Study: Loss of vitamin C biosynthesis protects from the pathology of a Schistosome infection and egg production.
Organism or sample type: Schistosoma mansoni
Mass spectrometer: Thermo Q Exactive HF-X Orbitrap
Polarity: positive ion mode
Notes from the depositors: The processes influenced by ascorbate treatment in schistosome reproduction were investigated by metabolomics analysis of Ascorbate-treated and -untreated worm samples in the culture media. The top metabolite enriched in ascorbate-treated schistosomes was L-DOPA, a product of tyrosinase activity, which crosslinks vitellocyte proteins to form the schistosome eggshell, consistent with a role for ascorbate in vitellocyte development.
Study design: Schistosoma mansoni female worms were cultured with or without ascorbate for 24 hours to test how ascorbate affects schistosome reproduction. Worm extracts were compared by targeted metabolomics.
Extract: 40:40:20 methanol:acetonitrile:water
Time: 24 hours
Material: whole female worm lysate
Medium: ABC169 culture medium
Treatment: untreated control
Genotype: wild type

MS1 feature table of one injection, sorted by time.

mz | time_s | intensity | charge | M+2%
104.087 | 426 | 2.3e6 | 1 | -
104.101 | 426 | 8.8e5 | - | -
203.052 | 426 | 8.6e5 | - | -
104.112 | 426 | 8.3e5 | - | -
407.074 | 426 | 3.5e5 | - | -
391.100 | 426 | 3.1e5 | - | -
199.107 | 426 | 1.1e5 | - | -
104.126 | 428 | 1.2e6 | - | -
110.060 | 428 | 1.9e5 | - | -
270.119 | 428 | 1.9e5 | - | -
469.143 | 428 | 1.6e5 | - | -
221.084 | 428 | 1.3e5 | - | -
198.097 | 428 | 1.2e5 | - | -
88.021 | 428 | 1.2e5 | - | -
116.073 | 429 | 2.7e5 | - | -
219.026 | 429 | 2.4e5 | - | -
298.070 | 429 | 1.3e5 | - | -
104.071 | 430 | 1.0e6 | - | -
104.089 | 430 | 6.5e5 | - | -
98.984 | 430 | 2.7e5 | - | -
247.139 | 430 | 2.6e5 | - | -
195.087 | 430 | 2.3e5 | - | -
786.161 | 430 | 2.3e5 | - | -
261.144 | 431 | 1.1e6 | - | -
252.144 | 431 | 5.7e5 | - | -
338.049 | 431 | 3.1e5 | - | -
463.145 | 431 | 2.4e5 | - | -
286.138 | 431 | 1.8e5 | - | -
354.024 | 432 | 3.6e5 | - | -
97.039 | 432 | 2.0e5 | - | -
104.126 | 433 | 1.1e6 | - | -
248.058 | 433 | 1.5e5 | - | -
104.087 | 434 | 1.9e6 | - | -
247.128 | 434 | 9.5e5 | - | -
246.180 | 434 | 5.1e5 | - | -
337.090 | 434 | 5.0e5 | - | -
507.153 | 434 | 3.5e5 | - | -
400.038 | 434 | 3.3e5 | - | -
125.071 | 434 | 3.1e5 | - | -
665.116 | 434 | 2.4e5 | - | -
134.081 | 434 | 2.1e5 | - | -
316.162 | 436 | 3.2e5 | - | -
84.064 | 436 | 2.7e5 | - | -
86.060 | 437 | 1.4e6 | - | -
280.099 | 437 | 7.2e5 | - | -
296.077 | 437 | 3.0e5 | - | -
109.076 | 437 | 2.5e5 | - | -
222.021 | 437 | 1.7e5 | - | -
136.063 | 437 | 1.7e5 | - | -
258.189 | 438 | 1.9e6 | - | -
104.110 | 438 | 9.4e5 | - | -
530.190 | 438 | 4.2e5 | - | -
116.107 | 438 | 3.3e5 | - | -
338.084 | 438 | 2.5e5 | - | -
111.055 | 438 | 2.5e5 | - | -
491.178 | 439 | 1.0e6 | - | -
389.178 | 439 | 7.1e5 | - | -
133.073 | 439 | 6.2e5 | - | -
239.105 | 439 | 6.2e5 | - | -
469.196 | 439 | 5.3e5 | - | -
280.006 | 439 | 4.1e5 | - | -
467.143 | 439 | 3.9e5 | - | -
185.076 | 439 | 3.5e5 | - | -
90.039 | 440 | 1.3e6 | - | -
258.092 | 440 | 8.8e5 | - | -
260.171 | 440 | 7.9e5 | - | -
280.082 | 440 | 6.7e5 | - | -
280.003 | 440 | 4.0e5 | - | -
166.026 | 440 | 4.0e5 | - | -
70.022 | 440 | 3.1e5 | - | -
254.722 | 440 | 3.0e5 | - | -
120.041 | 440 | 2.7e5 | - | -
77.868 | 440 | 2.0e5 | - | -
526.195 | 441 | 2.5e6 | 2 | -
611.125 | 441 | 3.5e5 | - | -
561.153 | 441 | 3.1e5 | - | -
247.166 | 441 | 2.9e5 | - | -
77.823 | 441 | 2.5e5 | - | -
187.126 | 441 | 1.8e5 | - | -
298.063 | 442 | 2.2e6 | - | -
124.999 | 442 | 1.9e6 | - | -
794.295 | 442 | 1.5e6 | - | -
98.984 | 442 | 1.2e6 | - | -
545.179 | 442 | 9.6e5 | - | -
523.196 | 442 | 9.0e5 | - | -
595.151 | 442 | 5.8e5 | - | -
236.991 | 442 | 5.6e5 | - | -
575.128 | 442 | 5.2e5 | - | -
257.021 | 442 | 3.4e5 | - | -
300.470 | 442 | 3.2e5 | - | -
405.633 | 442 | 3.2e5 | - | -
269.094 | 442 | 2.6e5 | - | -
77.879 | 442 | 2.3e5 | - | -
100.075 | 442 | 2.1e5 | - | -
284.106 | 444 | 1.5e6 | - | -
225.384 | 444 | 8.9e5 | - | -
74.060 | 444 | 6.6e5 | - | -
361.086 | 444 | 6.4e5 | - | -
91.052 | 444 | 5.5e5 | - | -
344.090 | 444 | 4.3e5 | - | -
84.064 | 444 | 2.4e5 | - | -
198.097 | 444 | 2.3e5 | - | -
258.124 | 445 | 1.2e6 | - | -
725.242 | 445 | 5.1e5 | - | -
261.566 | 445 | 3.1e5 | - | -
446.120 | 445 | 2.4e5 | - | -
77.811 | 445 | 2.2e5 | - | -
86.096 | 446 | 1.4e6 | - | -
445.162 | 446 | 3.2e5 | - | -
484.113 | 447 | 2.2e6 | 1 | -
468.140 | 447 | 1.9e6 | 1 | -
446.157 | 447 | 1.5e6 | 1 | -
131.081 | 447 | 1.2e6 | - | -
258.126 | 447 | 1.1e6 | - | -
258.140 | 447 | 8.3e5 | - | -
225.386 | 447 | 7.9e5 | - | -
230.078 | 447 | 6.2e5 | - | -
483.117 | 447 | 5.6e5 | - | -
391.100 | 447 | 4.7e5 | - | -
120.080 | 447 | 2.3e5 | - | -
234.076 | 448 | 1.7e6 | - | -
250.050 | 449 | 2.0e6 | - | -
162.112 | 449 | 2.7e5 | - | -
719.268 | 450 | 3.2e5 | - | -
91.054 | 450 | 3.0e5 | - | -
217.129 | 450 | 2.7e5 | - | -
79.990 | 450 | 2.3e5 | - | -
186.123 | 450 | 1.4e5 | - | -
126.022 | 451 | 5.0e5 | - | -
741.252 | 451 | 2.7e5 | - | -
402.179 | 451 | 2.5e5 | - | -
401.157 | 453 | 2.8e5 | - | -
191.040 | 454 | 1.0e6 | - | -
84.043 | 454 | 8.1e5 | - | -
147.070 | 454 | 3.6e5 | - | -
104.127 | 454 | 2.7e5 | - | -
115.086 | 454 | 2.0e5 | - | -
686.095 | 455 | 7.6e5 | 1 | -
162.076 | 455 | 3.3e5 | - | -
702.069 | 455 | 3.1e5 | - | -
111.044 | 455 | 1.6e5 | - | -
147.110 | 456 | 1.8e6 | - | -
132.049 | 456 | 1.7e6 | - | -
149.080 | 456 | 1.2e6 | - | -
130.078 | 456 | 1.1e6 | - | -
147.070 | 456 | 9.7e5 | - | -
130.023 | 456 | 9.1e5 | - | -
132.072 | 456 | 6.8e5 | - | -
130.045 | 456 | 5.3e5 | - | -
225.387 | 456 | 4.9e5 | - | -
359.090 | 456 | 3.3e5 | - | -
132.067 | 456 | 3.2e5 | - | -
375.064 | 456 | 2.9e5 | - | -
199.180 | 456 | 2.6e5 | - | -
130.041 | 456 | 2.6e5 | - | -
222.987 | 456 | 1.8e5 | - | -
81.045 | 456 | 1.5e5 | - | -
130.022 | 457 | 1.3e6 | - | -
130.053 | 457 | 1.3e6 | 1 | 58
147.082 | 457 | 1.3e6 | - | -
207.014 | 457 | 6.8e5 | - | -
147.061 | 457 | 4.7e5 | - | -
564.048 | 457 | 3.3e5 | - | -
115.050 | 457 | 2.5e5 | - | -
114.066 | 458 | 1.7e6 | - | -
343.164 | 458 | 9.4e5 | - | -
247.128 | 458 | 6.6e5 | - | -
315.126 | 458 | 3.3e5 | - | -
290.133 | 458 | 2.7e5 | - | -
358.163 | 458 | 2.3e5 | - | -
85.041 | 458 | 2.2e5 | - | -
116.107 | 458 | 2.2e5 | - | -
195.087 | 458 | 2.0e5 | - | -
80.330 | 458 | 1.3e5 | - | -
229.117 | 459 | 1.1e6 | - | -
146.081 | 459 | 7.1e5 | - | -
84.059 | 459 | 5.6e5 | - | -
85.028 | 459 | 5.5e5 | - | -
147.547 | 459 | 3.4e5 | - | -
152.031 | 459 | 3.2e5 | - | -
146.608 | 459 | 3.2e5 | - | -
112.039 | 459 | 2.4e5 | - | -
225.053 | 459 | 2.3e5 | - | -
72.056 | 459 | 1.7e5 | - | -
464.142 | 459 | 1.6e5 | - | -
148.559 | 459 | 1.5e5 | - | -
133.073 | 461 | 1.3e6 | - | -
148.073 | 461 | 8.9e5 | - | -
80.049 | 461 | 8.7e5 | - | -
131.047 | 461 | 7.0e5 | - | -
132.089 | 461 | 3.2e5 | - | -
248.058 | 461 | 1.8e5 | - | -
84.050 | 461 | 1.4e5 | - | -
132.079 | 462 | 2.4e6 | - | -
85.048 | 462 | 2.3e6 | - | -
130.053 | 462 | 2.0e6 | 1 | -
84.030 | 462 | 5.4e5 | - | -
151.047 | 462 | 3.5e5 | - | -
82.065 | 462 | 3.2e5 | - | -
212.007 | 462 | 3.1e5 | - | -
